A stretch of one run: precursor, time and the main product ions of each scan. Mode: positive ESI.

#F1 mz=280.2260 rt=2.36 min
>50%: 221.1487. <15%: 95.0343 99.0542 107.0361 127.0883 222.1512 236.1605 280.2258.

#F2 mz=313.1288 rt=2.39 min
>50%: 249.1090. 15-50%: 82.0375 125.0849 128.0472 136.0534 153.0810 199.0902. <15%: 84.0539 87.0172 108.0559 110.0450 129.0806 154.0845 178.0675 200.0943 221.1126 250.1119 267.1198.

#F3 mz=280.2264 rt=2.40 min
>50%: 221.1487. 15-50%: 222.1524 236.1612. <15%: 95.0334 110.0465 120.0574 126.0030 127.0856 130.0429 143.0301 148.9881 156.0791 170.0553 171.0947 185.0789 234.1376 237.1450 280.2279.

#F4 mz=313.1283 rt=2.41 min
>50%: 153.0816 249.1089. 15-50%: 82.0378 125.0836 128.0468 136.0534 199.0904. <15%: 70.0349 87.0173 108.0561 110.0459 115.0145 137.0578 154.0844 178.0668 221.1128 250.1127 267.1214.

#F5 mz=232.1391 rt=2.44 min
>50%: 118.0259. 15-50%: 72.0161 88.0134 90.0283. <15%: 70.0361 91.0284 99.9968 103.0295 119.0285 127.0079 133.0730 136.0394 146.0415 150.0081 154.0639 172.0663 184.0226 184.0772.

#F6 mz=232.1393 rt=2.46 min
>50%: 118.0254. 15-50%: 72.0154 88.0116 90.0282. <15%: 86.0332 86.0714 91.0269 100.0135 107.0232 110.0458 119.0300 120.0560 127.0107 136.0247 158.0772 168.1156 184.0727 188.1249.

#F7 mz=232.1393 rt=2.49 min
>50%: 90.0280 118.0258. 15-50%: 72.0153 88.0121. <15%: 70.0011 84.0170 86.0372 106.0437 110.0438 116.0488 119.0285 127.0096 128.0466 135.0608 144.0609 160.0918 186.1290 187.0661.

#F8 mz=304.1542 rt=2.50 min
>50%: 159.0711. 15-50%: 130.0419 132.0579 144.0593 170.0405. <15%: 98.0338 116.0465 117.0329 118.0403 142.0434 145.0632 146.0399 151.0414 160.0753 171.0507 185.0795 188.0522 287.1252.

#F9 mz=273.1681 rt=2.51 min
>50%: 114.0309 130.0267 142.0281. 15-50%: 84.0173 159.0558. <15%: 68.0202 85.0012 96.0187 102.0287 113.0474 115.0338 127.0891 131.0305 143.0305 182.1386 184.0589 185.0840 210.1330.

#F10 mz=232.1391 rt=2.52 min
>50%: 118.0265. 15-50%: 72.0150 86.0327 88.0113 90.0287 98.0339. <15%: 68.0194 84.0551 87.0351 99.0370 110.0484 127.0093 130.0449 132.0564 135.0564 148.9901 156.1185 161.0535.

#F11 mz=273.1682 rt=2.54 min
>50%: 114.0304 130.0271 142.0284. 15-50%: 84.0171 159.0564. <15%: 68.0198 96.0181 102.0297 113.0466 115.0338 127.0893 131.0305 143.0324 156.0591 184.0565 210.1325 228.1344 256.1314.

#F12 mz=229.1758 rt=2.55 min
>50%: 86.0325 98.0348. <15%: 70.0353 93.0426 97.0139 102.0292 115.0616 126.0033 127.0086 144.0641 150.0705 156.1176 165.0297 169.0367 182.0973 183.0784 185.0762 200.0993.

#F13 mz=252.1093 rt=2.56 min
>50%: 160.0924 206.1010. 15-50%: 110.0357 118.0421 122.0368 132.0583 178.1044 181.0787 216.0859 234.0966. <15%: 108.0200 109.0266 120.0564 127.0088 136.0551 140.0486 161.0955 207.1008.

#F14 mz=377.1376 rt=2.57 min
>50%: 243.0731. 15-50%: 172.0677 377.1374. <15%: 198.0489 200.0649 216.0603 244.0764 359.1257.

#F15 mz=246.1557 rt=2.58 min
>50%: 86.0330 132.0430. 15-50%: 88.0123 102.0296 104.0453. <15%: 70.0008 70.0345 74.0316 84.0165 87.0365 98.0355 105.0484 114.0306 120.0556 128.0466 133.0450 186.1315 243.0734.

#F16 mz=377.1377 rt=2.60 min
>50%: 243.0730. 15-50%: 172.0677 377.1375. <15%: 173.0710 198.0488 200.0644 216.0604 244.0757 359.1264.

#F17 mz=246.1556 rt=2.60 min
>50%: 86.0330 88.0125 132.0429. 15-50%: 102.0295 104.0458. <15%: 68.0203 74.0313 84.0162 87.0378 103.0329 114.0302 133.0457 172.0667 186.1296 243.0725.

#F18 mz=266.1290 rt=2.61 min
>50%: 88.0122 161.0793. 15-50%: 119.9872 120.9718. <15%: 69.0406 69.9981 102.9583 105.0455 120.0576 124.0606 127.0074 137.9993 159.0611 162.0815 200.0513 202.1070 205.1071 218.0633.

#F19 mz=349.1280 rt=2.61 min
>50%: 110.0352 156.0450 349.1278. 15-50%: 86.0324 173.0727. <15%: 86.0688 88.0114 120.0567 127.0100 128.0464 136.0533 144.0590 157.0477 161.0783 185.0804 221.0739 319.1930 347.1154.

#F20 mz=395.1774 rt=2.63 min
>50%: 130.0270. 15-50%: 84.0170 154.0292 217.0657. <15%: 88.0123 102.0293 131.0296 137.9987 153.0448 161.0790 171.0573 199.0530 200.0383 218.0682.

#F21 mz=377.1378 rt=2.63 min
>50%: 243.0734. 15-50%: 377.1356. <15%: 84.0530 110.0458 116.0474 120.0577 129.0786 159.0717 172.0673 184.1142 185.0789 186.1055 198.0499 200.0643 216.0601 236.1596 244.0762 375.1218.

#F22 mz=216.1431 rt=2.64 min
>50%: 74.0319 102.0292. <15%: 70.0359 71.0570 75.0345 103.0320 120.0548 127.0091 144.0584 168.0582 170.1353.

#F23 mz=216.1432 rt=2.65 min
>50%: 102.0294. 15-50%: 74.0312. <15%: 84.0168 95.0233 95.0590 100.0507 103.0329 121.0418 127.0131 144.0562 155.0872 170.1351 172.0628.

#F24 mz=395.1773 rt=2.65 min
>50%: 130.0269. 15-50%: 84.0171 154.0288 217.0655. <15%: 88.0122 120.9716 131.0292 137.9993 153.0456 159.0640 161.0790 171.0572 199.0538 200.0377 262.1525.

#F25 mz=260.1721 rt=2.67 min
>50%: 85.0009. 15-50%: 201.0943 260.1719. <15%: 70.0367 84.0518 86.0059 95.0331 109.0749 110.0447 111.0295 116.0461 128.0460 130.0423 144.0435 144.0808 146.0609 158.0436 179.0977.

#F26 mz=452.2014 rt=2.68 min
>50%: 145.0392. 15-50%: 99.0294 130.0270 153.0446 181.0418 199.0537. <15%: 84.0172 100.0322 127.0270 136.0174 146.0423 177.0768 200.0561 211.0551 220.1209 239.0518 256.0789 274.0898.

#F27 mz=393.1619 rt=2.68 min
>50%: 130.0270 262.1528. 15-50%: 84.0167 136.0394 217.0656 263.1560. <15%: 88.0124 102.0305 120.9713 127.0883 131.0299 137.9996 154.0292 159.0628 171.0576 199.0537 200.0388 267.0502.

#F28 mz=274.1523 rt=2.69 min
>50%: 114.0305. 15-50%: 84.0169 95.0323 107.0323 107.0591 112.0527 120.0582 128.0478 140.0477 142.0306 158.0616 159.0691 160.0419 166.1038 184.1144. <15%: 130.0629 173.0783 186.0855.

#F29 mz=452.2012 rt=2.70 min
>50%: 145.0391. 15-50%: 99.0296 130.0271 153.0449 177.0137 181.0420 199.0540. <15%: 84.0171 127.0270 136.0168 146.0425 177.9989 195.0260 200.0569 211.0550 220.1207 256.0789 274.0912.

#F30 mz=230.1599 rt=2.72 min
>50%: 98.0341. 15-50%: 70.0361 87.0173 116.0464. <15%: 69.0045 86.0336 99.0376.

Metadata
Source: Lycoperdon nigrescens
Instrument: impact HD
Setting: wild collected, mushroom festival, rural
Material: mushroom fruiting body tissue
Extract: methanol
Dataset: Mount Pisgah Mushrooms 2019 Samples
